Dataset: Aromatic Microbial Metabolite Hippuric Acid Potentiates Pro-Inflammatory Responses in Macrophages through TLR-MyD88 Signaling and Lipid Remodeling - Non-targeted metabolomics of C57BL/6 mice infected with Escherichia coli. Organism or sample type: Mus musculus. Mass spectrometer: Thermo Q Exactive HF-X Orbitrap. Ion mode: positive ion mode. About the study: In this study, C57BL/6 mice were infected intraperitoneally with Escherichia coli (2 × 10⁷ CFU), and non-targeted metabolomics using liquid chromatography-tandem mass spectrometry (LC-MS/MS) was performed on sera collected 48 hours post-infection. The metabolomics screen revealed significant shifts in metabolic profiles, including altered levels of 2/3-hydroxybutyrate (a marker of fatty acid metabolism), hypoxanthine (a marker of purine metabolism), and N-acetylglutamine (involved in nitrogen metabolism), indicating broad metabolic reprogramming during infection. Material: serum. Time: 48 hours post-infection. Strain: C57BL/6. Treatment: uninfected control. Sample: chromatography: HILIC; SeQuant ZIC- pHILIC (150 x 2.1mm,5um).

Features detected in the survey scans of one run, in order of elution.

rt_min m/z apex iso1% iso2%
2.25 303.2324 4.0e6 23 -
2.27 298.1147 5.5e5 - -
2.27 502.3293 4.3e5 - -
2.27 184.0610 3.7e5 - -
2.29 57.8151 3.4e6 - -
2.31 496.4304 3.1e5 - -
2.32 104.1073 2.0e6 - -
2.32 522.3784 5.0e5 - -
2.34 104.0709 6.7e6 - -
2.34 153.1278 3.2e5 - -
2.36 114.0666 5.8e5 - -
2.38 430.2445 3.8e5 - -
2.42 195.1385 4.5e5 - -
2.42 242.1756 3.4e5 - -
2.44 104.1073 3.8e6 - -
2.44 280.1863 3.6e5 - -
2.44 534.2969 3.4e5 - -
2.45 520.4369 4.6e5 - -
2.47 384.7728 6.7e5 66 -
2.47 496.4282 5.6e5 - -
2.47 285.2219 3.4e5 - -
2.49 178.0867 3.1e5 - -
2.51 301.2168 9.0e5 - -
2.51 547.3492 3.4e5 - -
2.51 241.1439 3.4e5 - -
2.53 55.1479 6.0e6 - -
2.53 104.1072 2.9e6 - -
2.53 496.3578 1.7e6 - -
2.53 110.0604 5.2e5 - -
2.53 225.1127 3.5e5 - -
2.55 520.3019 3.6e5 - -
2.57 221.1704 2.7e6 38 -
2.57 272.1861 2.3e6 18 -
2.57 163.0758 5.3e5 - -
2.57 496.2536 4.4e5 - -
2.57 504.3095 3.3e5 - -
2.57 293.1915 3.3e5 - -
2.59 114.0917 5.2e6 - -
2.59 104.1072 3.7e6 - -
2.59 256.1759 1.1e6 - -
2.59 584.3356 5.2e5 - -
2.59 151.1122 5.0e5 - -
2.59 124.9998 4.6e5 - -
2.59 462.2683 4.1e5 - -
2.59 195.1021 4.0e5 - -
2.59 131.0703 3.9e5 - -
2.59 420.3197 3.4e5 - -
2.59 247.2103 3.3e5 - -
2.59 365.2076 3.1e5 - -
2.62 496.3622 1.9e6 29 -
2.62 527.2972 1.2e6 - -
2.62 79.0214 5.9e5 - -
2.62 344.2286 5.0e5 - -
2.64 239.1494 1.9e6 14 -
2.64 520.3625 1.8e6 - -
2.64 192.0694 9.5e5 - -
2.64 441.7888 6.5e5 - -
2.64 496.3751 5.2e5 - -
2.64 267.1725 4.7e5 - -
2.64 401.3463 3.9e5 - -
2.64 701.5608 3.6e5 - -
2.66 91.0545 2.9e6 - -
2.66 175.0871 1.4e6 - -
2.66 228.1964 4.8e5 - -
2.66 551.3912 4.5e5 - -
2.66 485.3597 4.4e5 - -
2.66 211.1083 4.1e5 - -
2.66 173.1653 3.3e5 - -
2.66 498.8048 3.2e5 - -
2.68 246.2069 2.4e6 - -
2.68 133.0863 8.3e5 - -
2.68 502.3296 7.0e5 - -
2.68 544.3163 5.1e5 - -
2.68 571.3490 4.7e5 - -
2.68 95.0494 3.6e5 - -
2.68 188.1650 3.1e5 - -
2.70 203.1840 6.1e6 - -
2.70 520.3182 2.3e6 - -
2.70 149.1177 1.9e6 - -
2.70 540.3670 6.6e5 - -
2.70 533.3265 4.8e5 - -
2.70 509.3807 3.7e5 - -
2.70 396.3119 3.5e5 - -
2.70 169.1228 3.3e5 - -
2.72 104.1073 5.2e6 5 -
2.72 526.2938 4.3e6 - -
2.72 495.3287 3.6e6 - -
2.72 58.0385 3.0e6 - -
2.72 496.3192 2.4e6 - -
2.72 520.3227 2.0e6 - -
2.72 496.3239 2.0e6 - -
2.72 370.2958 1.2e6 - -
2.72 166.1442 1.0e6 - -
2.72 248.2226 6.6e5 - -
2.72 496.3060 6.6e5 - -
2.72 122.0968 5.9e5 - -
2.72 136.1125 5.4e5 - -
2.72 496.4338 5.2e5 - -
2.72 124.0873 5.1e5 - -
2.72 572.3726 4.9e5 - -
2.72 125.0001 4.9e5 - -
2.72 229.1440 4.4e5 - -
2.72 552.4037 4.2e5 - -
2.72 520.2483 4.1e5 - -
2.72 256.8511 3.5e5 - -
2.72 127.0304 3.2e5 - -
2.73 55.1483 6.8e6 - -
2.73 57.8149 6.3e6 - -
2.73 468.3095 4.1e6 21 -
2.73 502.2938 4.0e6 41 -
2.73 478.2938 3.5e6 27 -
2.73 212.1497 2.1e6 - -
2.73 480.3095 1.6e6 28 -
2.73 342.2645 1.2e6 - -
2.73 478.3294 8.8e5 - -
2.73 344.2802 8.5e5 - -
2.73 522.3791 8.5e5 - -
2.73 480.3459 7.9e5 - -
2.73 424.3430 7.4e5 - -
2.73 560.3359 7.2e5 - -
2.73 398.3272 6.8e5 - -
2.73 496.2488 6.7e5 - -
2.73 536.3358 6.7e5 - -
2.73 480.2788 6.1e5 - -
2.73 520.2428 4.9e5 - -
2.73 500.2780 4.9e5 - -
2.73 85.0650 4.9e5 - -
2.73 520.3787 4.3e5 - -
2.73 193.1228 4.2e5 - -
2.73 496.3796 3.9e5 - -
2.73 346.2231 3.8e5 - -
2.73 506.3612 3.7e5 - -
2.73 343.2962 3.5e5 - -
2.75 300.1993 6.4e6 - -
2.75 251.1032 6.3e6 - -
2.75 124.0857 4.4e6 - -
2.75 50.5444 4.0e6 - -
2.75 482.3252 4.0e6 31 -
2.75 512.3359 3.5e6 29 -
2.75 50.5448 3.5e6 - -
2.75 86.0603 3.2e6 - -
2.75 146.0816 3.2e6 - -
2.75 148.0608 3.1e6 - -
2.75 148.0430 2.9e6 - -
2.75 118.0654 2.8e6 - -
2.75 302.2153 2.8e6 - -
2.75 251.0490 2.7e6 - -
2.75 190.0503 2.7e6 - -
2.75 314.2330 2.6e6 - -
2.75 130.0867 2.2e6 - -
2.75 174.0555 2.1e6 - -
2.75 316.2488 1.9e6 - -
2.75 160.0971 1.7e6 - -
2.75 203.1783 1.6e6 - -
2.75 124.0527 1.5e6 - -
2.75 167.1072 1.4e6 - -
2.75 161.0925 1.4e6 - -
2.75 386.2907 1.2e6 - -
2.75 358.2594 1.1e6 - -
2.75 127.0393 1.0e6 - -
2.75 229.1551 1.0e6 - -
2.75 496.3683 9.8e5 - -
2.75 185.1178 9.8e5 - -
2.75 110.0506 9.8e5 - -
2.75 328.2486 9.5e5 - -
2.75 223.1698 9.0e5 - -
2.75 107.0858 8.5e5 - -
2.75 149.0965 8.1e5 - -
2.75 283.1755 6.2e5 - -
2.75 133.1015 5.8e5 - -
2.75 50.7953 5.2e5 - -
2.75 328.2123 4.5e5 - -
2.75 143.1071 4.3e5 - -
2.75 184.0705 4.1e5 - -
2.75 353.2481 4.1e5 - -
2.75 520.4367 3.9e5 - -
2.75 221.1541 3.9e5 - -
2.75 392.2883 3.7e5 - -
2.75 157.0976 3.6e5 - -
2.75 235.1377 3.5e5 - -
2.75 510.3931 3.4e5 - -
2.77 147.0768 6.8e6 - -
2.77 274.1840 6.0e6 - -
2.77 188.0711 4.9e6 - -
2.77 462.1978 4.7e6 - -
2.77 130.0655 4.5e6 7 -
2.77 209.1178 4.3e6 - -
2.77 288.2174 3.8e6 - -
2.77 201.1028 3.8e6 - -
2.77 136.0397 3.5e6 - -
2.77 144.0659 3.3e6 - -
2.77 251.1283 2.8e6 - -
2.77 172.0972 2.8e6 - -
2.77 159.0921 2.4e6 - -
2.77 205.0976 1.3e6 - -
2.77 177.0663 1.3e6 - -
2.77 286.2018 1.2e6 - -
2.77 84.0811 1.2e6 - -
2.77 232.1186 1.1e6 - -
2.77 298.0974 1.0e6 - -
